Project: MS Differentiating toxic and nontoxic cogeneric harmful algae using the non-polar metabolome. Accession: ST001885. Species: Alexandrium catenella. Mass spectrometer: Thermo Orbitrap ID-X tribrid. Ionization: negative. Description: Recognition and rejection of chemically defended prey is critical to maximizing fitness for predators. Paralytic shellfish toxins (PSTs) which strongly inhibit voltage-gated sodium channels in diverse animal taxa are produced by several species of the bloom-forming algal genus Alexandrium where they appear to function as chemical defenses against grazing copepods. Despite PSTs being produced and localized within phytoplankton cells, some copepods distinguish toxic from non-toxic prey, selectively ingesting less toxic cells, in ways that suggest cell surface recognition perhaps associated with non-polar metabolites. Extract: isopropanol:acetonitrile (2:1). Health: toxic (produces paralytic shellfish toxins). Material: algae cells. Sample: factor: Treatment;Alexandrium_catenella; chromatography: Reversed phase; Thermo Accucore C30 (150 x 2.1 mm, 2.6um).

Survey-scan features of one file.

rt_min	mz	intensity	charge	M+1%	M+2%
0.05	336.859	3.8e5	-	-	-
0.05	326.830	1.8e5	1	8	32
0.11	349.944	8.7e4	-	-	-
0.12	215.869	1.8e5	-	-	-
0.12	225.897	9.3e4	-	-	-
0.13	207.837	1.5e5	-	-	-
0.13	221.843	7.3e4	-	-	-
0.15	217.866	1.1e5	-	-	-
0.66	173.926	1.1e5	-	-	-
0.66	212.911	8.5e4	-	-	-
0.67	221.843	1.5e5	-	-	-
0.68	209.834	4.5e5	-	-	-
0.68	196.812	3.7e5	-	-	-
0.68	339.916	3.3e5	-	-	-
0.68	341.913	3.0e5	-	-	-
0.68	174.840	3.0e5	-	-	-
0.68	219.846	2.4e5	-	-	-
0.68	259.817	2.2e5	-	-	-
0.68	299.866	2.1e5	-	-	-
0.68	297.869	1.9e5	-	-	-
0.68	203.799	1.7e5	-	-	-
0.68	163.897	1.7e5	-	-	-
0.68	163.847	9.7e4	-	-	-
0.69	158.847	4.1e5	-	-	-
0.69	157.863	3.8e5	-	-	-
0.69	170.833	2.4e5	-	-	-
0.69	154.869	2.3e5	-	-	-
0.69	166.833	2.1e5	-	-	-
0.69	156.866	1.5e5	-	-	-
0.69	159.860	1.5e5	-	-	-
0.69	204.792	1.2e5	-	-	-
0.69	595.261	8.3e4	-	-	-
0.70	283.130	4.2e5	1	13	-
0.70	949.671	1.8e5	1	38	-
0.70	783.438	9.8e4	-	-	-
0.71	182.930	3.9e5	-	-	-
0.71	151.947	7.3e4	-	-	-
0.72	274.964	1.7e5	-	-	-
0.72	275.960	7.8e4	-	-	-
0.73	939.643	2.2e5	1	52	28
0.73	408.934	1.3e5	-	-	-
0.73	447.896	1.2e5	-	-	-
0.73	773.410	1.1e5	1	47	34
0.73	424.840	1.0e5	-	-	-
0.73	771.432	9.5e4	-	-	-
0.73	196.911	7.2e4	-	-	-
0.74	330.917	4.1e5	1	28	71
0.74	248.865	3.8e5	-	-	-
0.74	340.946	3.7e5	1	26	32
0.74	320.889	3.5e5	1	31	93
0.74	380.905	3.1e5	-	-	-
0.74	454.927	2.6e5	-	-	-
0.74	298.849	2.0e5	-	-	-
0.74	398.905	2.0e5	1	25	65
0.74	502.857	1.9e5	1	27	104
0.74	558.878	1.9e5	1	53	-
0.74	274.896	1.7e5	-	-	-
0.74	150.947	1.7e5	-	-	-
0.74	348.821	1.6e5	1	33	85
0.74	224.812	1.6e5	-	-	-
0.74	512.886	1.4e5	1	43	78
0.74	288.820	1.3e5	-	-	-
0.74	222.969	1.2e5	-	-	-
0.74	594.842	1.2e5	1	61	-
0.74	585.231	1.1e5	-	-	-
0.74	484.797	1.1e5	-	-	-
0.74	324.883	1.1e5	-	-	-
0.74	446.835	1.0e5	-	-	-
0.74	346.824	9.9e4	-	-	-
0.74	224.907	9.7e4	-	-	-
0.74	232.998	9.4e4	-	-	-
0.74	486.794	9.0e4	-	-	-
0.74	597.840	8.9e4	-	-	-
0.74	201.951	8.9e4	-	-	-
0.74	1187.505	8.7e4	-	-	-
0.74	295.874	8.6e4	-	-	-
0.74	522.915	8.4e4	-	-	-
0.74	273.887	8.4e4	-	-	-
0.74	585.814	7.9e4	-	-	-
0.74	193.919	7.8e4	-	-	-
0.74	220.932	7.6e4	-	-	-
0.74	334.851	7.5e4	-	-	-
0.74	466.893	7.1e4	-	-	-
0.75	247.868	3.8e5	-	-	-
0.75	436.867	3.3e5	1	26	35
0.75	388.876	2.9e5	1	20	91
0.75	356.852	2.7e5	-	-	-
0.75	165.940	2.4e5	1	15	-
0.75	380.844	1.9e5	1	34	64
0.75	426.838	1.9e5	1	28	57
0.75	217.938	1.9e5	1	25	35
0.75	237.839	1.8e5	-	-	-
0.75	494.886	1.6e5	1	35	-
0.75	494.826	1.6e5	1	48	58
0.75	448.893	1.4e5	-	-	-
0.75	596.839	1.4e5	-	-	-
0.75	501.921	1.4e5	-	-	-
0.75	324.823	1.3e5	-	-	-
0.75	584.813	1.3e5	-	-	-
0.75	173.435	1.2e5	-	-	-
0.75	438.803	1.2e5	-	-	-
0.75	296.851	1.2e5	-	-	-
0.75	314.854	1.1e5	-	-	-
0.75	436.126	1.1e5	-	-	-
0.75	476.826	1.1e5	-	-	-
0.75	258.062	1.0e5	-	-	-
0.75	228.964	9.7e4	-	-	-
0.75	283.915	9.2e4	-	-	-
0.75	530.790	8.9e4	1	56	93
0.75	332.854	8.6e4	-	-	-
0.75	286.822	8.3e4	-	-	-
0.75	458.861	8.2e4	-	-	-
0.75	809.394	8.0e4	-	-	-
0.75	542.817	8.0e4	-	-	-
0.75	184.868	7.7e4	-	-	-
0.75	598.837	7.3e4	-	-	-
0.75	268.096	7.3e4	-	-	-
0.75	300.846	7.2e4	-	-	-
0.75	268.801	7.1e4	-	-	-
0.76	358.850	3.6e5	1	35	58
0.76	470.834	2.9e5	-	-	-
0.76	434.869	2.8e5	1	35	-
0.76	310.860	2.6e5	1	26	101
0.76	269.892	2.5e5	1	25	84
0.76	233.845	2.1e5	-	-	-
0.76	264.868	2.1e5	-	-	-
0.76	586.810	2.0e5	-	-	-
0.76	462.802	1.9e5	1	32	65
0.76	206.908	1.9e5	-	-	-
0.76	238.836	1.9e5	-	-	-
0.76	378.847	1.9e5	-	-	-
0.76	471.835	1.8e5	-	-	-
0.76	266.865	1.7e5	-	-	-
0.76	394.079	1.6e5	-	-	-
0.76	208.906	1.5e5	-	-	-
0.76	163.002	1.5e5	-	-	-
0.76	456.925	1.4e5	-	-	-
0.76	276.893	1.4e5	-	-	-
0.76	587.811	1.4e5	-	-	-
0.76	284.925	1.3e5	-	-	-
0.76	302.828	1.3e5	-	-	-
0.76	154.970	1.2e5	-	-	-
0.76	548.851	1.2e5	1	41	96
0.76	222.815	1.2e5	-	-	-
0.76	448.832	1.1e5	-	-	-
0.76	492.829	1.1e5	-	-	-
0.76	226.809	1.0e5	-	-	-
0.76	460.805	1.0e5	-	-	-
0.76	314.794	1.0e5	-	-	-
0.76	322.825	1.0e5	-	-	-
0.76	540.819	9.5e4	-	-	-
0.76	300.831	8.8e4	-	-	-
0.76	191.922	8.6e4	-	-	-
0.76	482.800	8.4e4	-	-	-
0.76	493.829	8.3e4	-	-	-
0.76	436.806	8.1e4	-	-	-
0.76	182.870	7.5e4	-	-	-
0.76	268.862	7.4e4	-	-	-
0.76	212.940	7.2e4	-	-	-
0.76	326.920	7.0e4	-	-	-
0.77	289.949	2.5e5	1	28	30
0.77	560.875	1.7e5	1	32	-
0.77	152.973	1.5e5	-	-	-
0.77	215.033	1.5e5	-	-	-
0.77	588.808	1.4e5	1	48	-
0.77	357.853	1.3e5	-	-	-
0.77	152.944	1.0e5	-	-	-
0.77	456.864	9.2e4	-	-	-
0.77	503.919	8.8e4	-	-	-
0.77	290.817	8.8e4	-	-	-
0.77	474.036	8.5e4	-	-	-
0.77	392.871	8.5e4	-	-	-
0.77	226.904	8.2e4	-	-	-
0.77	315.931	7.5e4	-	-	-
0.77	318.888	7.2e4	-	-	-
0.77	305.903	7.0e4	-	-	-
0.78	184.927	1.5e5	-	-	-
0.78	243.099	1.5e5	-	-	-
0.78	345.130	1.2e5	-	-	-
0.78	294.953	8.1e4	-	-	-
0.78	167.937	8.1e4	-	-	-
0.78	175.969	7.4e4	-	-	-
0.79	216.981	3.8e5	-	-	-
0.79	390.934	1.0e5	-	-	-
0.79	159.905	8.2e4	-	-	-
0.80	502.918	1.8e5	-	-	-
0.80	209.962	1.4e5	-	-	-
0.80	455.928	1.1e5	-	-	-
0.80	208.956	1.0e5	-	-	-
0.80	207.949	9.7e4	-	-	-
0.80	287.922	7.5e4	-	-	-
0.80	500.921	3.9e5	-	-	-
0.80	167.002	3.0e5	-	-	-
0.80	237.044	2.3e5	-	-	-
0.80	297.869	2.2e5	-	-	-
0.80	299.866	1.9e5	-	-	-
0.80	227.060	1.7e5	-	-	-
0.80	276.954	1.5e5	-	-	-
0.80	161.944	1.4e5	-	-	-
0.80	162.841	1.3e5	-	-	-
0.80	321.038	9.2e4	-	-	-
0.80	294.039	8.9e4	-	-	-
0.80	568.907	8.7e4	-	-	-
0.81	165.022	3.9e5	1	20	-
0.81	351.075	3.2e5	-	-	-
0.81	209.944	2.2e5	-	-	-
0.81	181.017	2.1e5	-	-	-
0.81	482.133	1.9e5	-	-	-
0.81	725.509	1.8e5	-	-	-
0.81	949.671	1.6e5	-	-	-
0.81	393.122	1.6e5	-	-	-
0.81	193.916	1.6e5	-	-	-
0.81	166.833	1.5e5	-	-	-
0.81	280.047	1.4e5	-	-	-
0.81	433.118	1.4e5	-	-	-
0.81	266.044	1.4e5	-	-	-
0.81	293.080	1.4e5	-	-	-
0.81	300.102	1.3e5	-	-	-
0.81	216.049	1.3e5	-	-	-
0.81	332.150	1.2e5	-	-	-
0.81	220.098	1.2e5	-	-	-
0.81	310.070	1.2e5	-	-	-
0.81	265.039	1.2e5	-	-	-
0.81	310.093	1.1e5	-	-	-
0.81	257.945	1.1e5	-	-	-
0.81	498.339	1.0e5	-	-	-
0.81	269.044	9.4e4	-	-	-
0.81	837.483	8.3e4	-	-	-
0.81	407.102	8.2e4	-	-	-
0.81	264.125	7.5e4	-	-	-
0.81	531.256	7.3e4	-	-	-
0.82	307.096	1.7e5	-	-	-
0.82	373.142	1.7e5	-	-	-
0.82	391.153	1.5e5	-	-	-
0.82	241.917	1.5e5	-	-	-
0.82	342.119	1.4e5	-	-	-
0.82	349.106	1.2e5	-	-	-
0.82	168.038	1.0e5	-	-	-
0.82	331.115	8.7e4	-	-	-
0.82	349.142	8.6e4	-	-	-
0.82	161.842	8.4e4	-	-	-
0.82	433.164	8.4e4	-	-	-
0.82	289.917	7.7e4	-	-	-
0.83	371.126	3.2e5	-	-	-
0.83	160.843	2.9e5	-	-	-
0.83	295.119	2.3e5	-	-	-
0.83	192.067	1.5e5	-	-	-
0.83	361.142	1.5e5	-	-	-
0.83	338.125	1.4e5	-	-	-
0.83	359.126	1.3e5	-	-	-
0.83	215.869	1.3e5	-	-	-
0.83	333.111	1.1e5	-	-	-
0.83	377.137	1.0e5	-	-	-
0.83	241.758	9.5e4	-	-	-
0.83	353.137	9.3e4	-	-	-
0.83	187.083	9.1e4	-	-	-
0.83	375.158	9.0e4	-	-	-
0.83	501.191	8.8e4	-	-	-
0.83	313.130	8.7e4	-	-	-
0.83	343.116	8.5e4	-	-	-
0.83	361.106	8.4e4	-	-	-
0.83	489.190	8.3e4	-	-	-
0.83	444.224	8.1e4	-	-	-
0.83	467.160	7.9e4	-	-	-
0.83	204.792	7.8e4	-	-	-
0.83	292.120	7.6e4	-	-	-
0.83	345.109	7.4e4	-	-	-
0.84	297.134	4.0e5	1	19	-
0.84	421.128	3.7e5	1	26	36
0.84	158.846	2.4e5	-	-	-
0.84	343.131	2.3e5	-	-	-
0.84	379.116	2.2e5	-	-	-
0.84	423.143	2.2e5	-	-	-
0.84	309.135	1.6e5	-	-	-
0.84	387.158	1.5e5	-	-	-
0.84	419.148	1.4e5	-	-	-
0.84	466.186	1.4e5	-	-	-
0.84	393.132	1.3e5	-	-	-
0.84	471.180	1.3e5	-	-	-
0.84	375.121	1.2e5	-	-	-
0.84	415.138	1.1e5	-	-	-
0.84	387.121	1.1e5	-	-	-
0.84	950.674	1.1e5	-	-	-
0.84	357.195	1.0e5	-	-	-
0.84	407.112	1.0e5	-	-	-
0.84	347.126	9.1e4	-	-	-
0.84	373.124	8.6e4	-	-	-
0.84	351.121	8.4e4	-	-	-
0.84	403.117	8.3e4	-	-	-
0.84	731.321	8.0e4	-	-	-
0.84	481.139	8.0e4	-	-	-
0.84	447.180	7.8e4	-	-	-
0.84	463.175	7.8e4	-	-	-
0.84	225.113	7.7e4	-	-	-
0.84	339.145	7.6e4	-	-	-
0.84	425.140	7.4e4	-	-	-
0.84	367.140	7.3e4	-	-	-
0.84	335.127	7.1e4	-	-	-
0.84	363.145	7.0e4	-	-	-
0.85	370.151	2.7e5	-	-	-
0.85	431.148	2.3e5	1	35	44
0.85	716.474	2.1e5	-	-	-
0.85	353.160	1.5e5	-	-	-
0.85	385.152	1.5e5	-	-	-
0.85	425.174	1.4e5	-	-	-
0.85	434.195	1.3e5	-	-	-
0.85	162.842	1.1e5	-	-	-
0.85	483.180	1.1e5	-	-	-
0.85	305.945	1.0e5	-	-	-
0.85	341.124	9.8e4	-	-	-
0.85	429.169	9.8e4	-	-	-
0.85	517.186	9.5e4	-	-	-
0.85	291.124	9.2e4	-	-	-
0.85	533.254	8.6e4	-	-	-
0.85	409.127	8.4e4	-	-	-
0.85	407.148	8.4e4	-	-	-
0.85	326.088	8.1e4	-	-	-
0.85	457.164	8.0e4	-	-	-
0.85	357.155	7.8e4	-	-	-
0.85	417.132	7.8e4	-	-	-
0.85	174.828	7.7e4	-	-	-
0.85	457.199	7.6e4	-	-	-
0.85	413.137	7.2e4	-	-	-
0.85	507.157	7.1e4	-	-	-
0.85	447.143	7.1e4	-	-	-
0.86	173.030	3.4e5	1	18	-
0.86	359.150	3.1e5	-	-	-
0.86	497.335	2.9e5	-	-	-
0.86	200.999	2.8e5	-	-	-
0.86	265.109	1.8e5	-	-	-
0.86	406.128	1.7e5	-	-	-
0.86	421.143	1.6e5	-	-	-
0.86	395.127	1.6e5	-	-	-
0.86	319.155	1.5e5	-	-	-
0.86	154.869	1.5e5	-	-	-
0.86	445.163	1.5e5	-	-	-
0.86	335.150	1.4e5	-	-	-
0.86	319.095	1.2e5	-	-	-
0.86	401.137	1.1e5	-	-	-
0.86	431.157	1.0e5	-	-	-
0.86	267.124	1.0e5	-	-	-
0.86	279.124	1.0e5	-	-	-
0.86	237.114	1.0e5	-	-	-
0.86	747.315	9.9e4	-	-	-
0.86	221.889	9.7e4	-	-	-
0.86	485.196	9.6e4	-	-	-
0.86	1586.011	9.5e4	-	-	-
0.86	163.847	9.5e4	-	-	-
0.86	333.134	9.4e4	-	-	-
0.86	451.138	8.9e4	-	-	-
0.86	287.114	8.6e4	-	-	-
0.86	443.185	8.3e4	-	-	-
0.86	319.132	8.2e4	-	-	-
0.86	379.176	8.2e4	-	-	-
0.86	247.065	8.0e4	-	-	-
0.86	377.160	7.9e4	-	-	-
0.86	379.153	7.8e4	-	-	-
0.86	375.181	7.8e4	-	-	-
0.86	393.155	7.3e4	-	-	-
0.86	377.174	7.3e4	-	-	-
0.86	241.108	7.0e4	-	-	-
0.87	415.153	2.5e5	1	31	37
0.87	363.121	1.9e5	-	-	-
0.87	195.103	1.4e5	-	-	-
0.87	352.140	1.2e5	-	-	-
0.87	386.169	1.2e5	-	-	-
0.87	243.756	1.1e5	-	-	-
0.87	203.799	1.0e5	-	-	-
0.87	301.085	1.0e5	-	-	-
0.87	219.892	9.7e4	-	-	-
0.87	187.098	9.4e4	-	-	-
0.87	341.160	9.1e4	-	-	-
0.87	459.180	9.0e4	-	-	-
0.87	413.174	8.4e4	-	-	-
0.87	742.353	8.4e4	-	-	-
0.87	355.131	8.2e4	-	-	-
0.87	311.114	8.1e4	-	-	-
0.87	331.155	8.0e4	-	-	-
0.87	156.866	8.0e4	-	-	-
0.87	405.156	7.9e4	-	-	-
0.87	251.129	7.7e4	-	-	-
0.87	315.127	7.7e4	-	-	-
0.87	715.325	7.6e4	-	-	-
0.87	367.176	7.6e4	-	-	-
0.87	405.192	7.4e4	-	-	-
0.87	779.305	7.4e4	-	-	-
0.87	365.160	7.3e4	-	-	-
0.88	209.834	2.8e5	-	-	-
0.88	157.863	1.6e5	-	-	-
0.88	259.119	1.5e5	-	-	-
0.88	331.095	1.5e5	-	-	-
0.88	343.139	1.3e5	-	-	-
0.88	259.817	1.2e5	-	-	-
0.88	162.842	1.2e5	-	-	-
0.88	403.153	1.2e5	-	-	-
0.88	243.124	1.2e5	-	-	-
0.88	239.761	1.0e5	-	-	-
0.88	303.101	1.0e5	-	-	-
0.88	202.996	8.9e4	-	-	-
0.88	209.085	8.6e4	-	-	-
